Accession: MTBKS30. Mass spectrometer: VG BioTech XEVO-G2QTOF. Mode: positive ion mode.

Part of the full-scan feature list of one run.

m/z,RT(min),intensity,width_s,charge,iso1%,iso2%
962.541,0.82,1.5e3,2,1,65,-
462.767,0.82,1.2e3,2,-,-,-
796.613,0.82,1.2e3,2,1,12,38
1046.486,0.82,8.2e2,2,-,-,-
1215.422,0.82,7.9e2,1,1,107,-
626.695,0.83,3.1e3,2,-,-,-
274.873,0.83,2.3e3,3,-,-,-
526.759,0.83,2.0e3,2,-,-,-
628.692,0.83,1.9e3,2,-,-,-
964.538,0.83,1.8e3,2,-,-,-
294.844,0.83,1.7e3,2,-,-,-
1048.499,0.83,1.2e3,2,-,-,-
1130.461,0.83,8.7e2,1,1,65,-
206.886,0.83,4.1e4,3,1,3,24
122.924,0.83,2.8e4,3,1,1,15
458.770,0.83,1.5e4,2,1,6,47
442.796,0.83,1.9e3,2,-,-,-
880.573,0.83,1.6e3,1,-,-,-
376.808,0.83,1.0e3,2,-,-,-
190.912,0.83,9.6e2,3,-,-,-
290.848,0.83,5.0e4,3,1,4,30
546.731,0.83,2.1e3,2,-,-,-
210.882,0.83,8.7e2,3,-,-,-
448.737,0.84,2.1e3,1,-,-,-
616.659,0.84,8.0e2,1,-,-,-
450.739,0.84,2.0e3,1,-,-,-
532.703,0.84,4.1e3,1,1,4,85
448.742,0.84,2.6e3,1,-,-,-
536.699,0.84,1.2e3,1,-,-,-
282.816,0.84,3.9e3,1,-,-,-
265.923,0.84,1.3e3,1,-,-,-
349.884,0.84,1.2e3,1,-,-,-
526.667,0.84,9.5e2,0,-,-,-
280.819,0.85,6.6e3,1,-,-,-
522.675,0.85,1.8e3,1,-,-,-
524.674,0.85,1.7e3,1,-,-,-
196.858,0.85,9.7e2,1,-,-,-
440.708,0.85,9.2e2,1,-,-,-
270.791,0.85,1.2e3,1,-,-,-
272.787,0.85,1.2e3,1,-,-,-
165.967,0.85,1.1e3,1,-,-,-
151.951,0.85,8.9e2,1,-,-,-
222.988,0.85,8.5e3,1,-,-,-
112.896,0.85,6.8e3,1,-,-,-
181.961,0.85,6.4e3,1,-,-,-
114.893,0.85,2.7e3,1,-,-,-
224.986,0.85,1.3e3,1,-,-,-
183.960,0.85,9.1e2,1,-,-,-
323.843,0.85,8.6e2,1,-,-,-
219.027,0.85,3.1e3,1,-,-,-
208.973,0.85,1.3e3,1,-,-,-
104.107,0.86,9.8e3,2,1,7,-
247.913,0.86,1.6e3,1,-,-,-
336.693,0.86,1.5e3,1,-,-,-
321.845,0.86,1.1e3,1,-,-,-
175.118,0.86,1.1e3,1,-,-,-
260.760,0.86,1.0e3,0,-,-,-
338.684,0.86,1.0e3,1,-,-,-
262.760,0.86,9.3e2,1,-,-,-
185.031,0.86,3.7e3,1,1,6,9
209.956,0.86,1.6e3,1,-,-,-
335.863,0.86,1.3e3,1,-,-,-
147.076,0.86,2.4e3,2,-,-,-
279.048,0.86,8.6e2,2,-,-,-
261.929,0.86,3.2e3,1,1,6,24
212.851,0.86,2.2e3,2,-,-,-
337.857,0.87,8.9e2,1,-,-,-
223.973,0.87,2.8e3,1,-,-,-
134.045,0.87,1.1e3,2,-,-,-
130.050,0.88,1.3e4,3,-,-,-
174.896,0.88,1.2e3,2,-,-,-
186.017,0.88,1.0e3,1,-,-,-
149.063,0.88,9.9e2,2,-,-,-
149.066,0.88,8.8e2,1,-,-,-
102.055,0.88,1.6e3,2,-,-,-
258.112,0.88,7.9e2,2,-,-,-
214.059,0.88,2.7e3,2,-,-,-
131.053,0.88,8.2e2,3,-,-,-
148.060,0.89,1.5e4,2,-,-,-
84.045,0.89,1.2e3,2,-,-,-
176.103,0.89,2.4e3,2,1,8,6
159.076,0.89,5.3e3,2,-,-,-
138.055,0.91,1.2e4,2,1,8,-
98.984,0.92,1.2e3,5,-,-,-
160.097,0.92,8.8e2,2,-,-,-
202.951,0.93,2.9e3,2,1,8,-
116.071,0.93,6.6e3,2,1,8,-
323.073,0.93,8.0e2,2,-,-,-
379.171,0.93,8.5e2,1,-,-,-
263.016,0.93,8.3e2,1,-,-,-
85.028,0.94,9.9e2,2,-,-,-
261.037,0.94,9.0e2,3,-,-,-
382.083,0.94,4.8e3,3,-,-,-
383.080,0.94,3.7e3,3,-,-,-
275.993,0.94,1.6e3,3,-,-,-
411.161,0.94,8.7e2,3,1,23,-
490.176,0.94,8.3e2,1,-,-,-
157.049,0.94,7.9e2,1,-,-,-
396.035,0.94,1.4e3,3,-,-,-
145.050,0.94,1.1e3,3,-,-,-
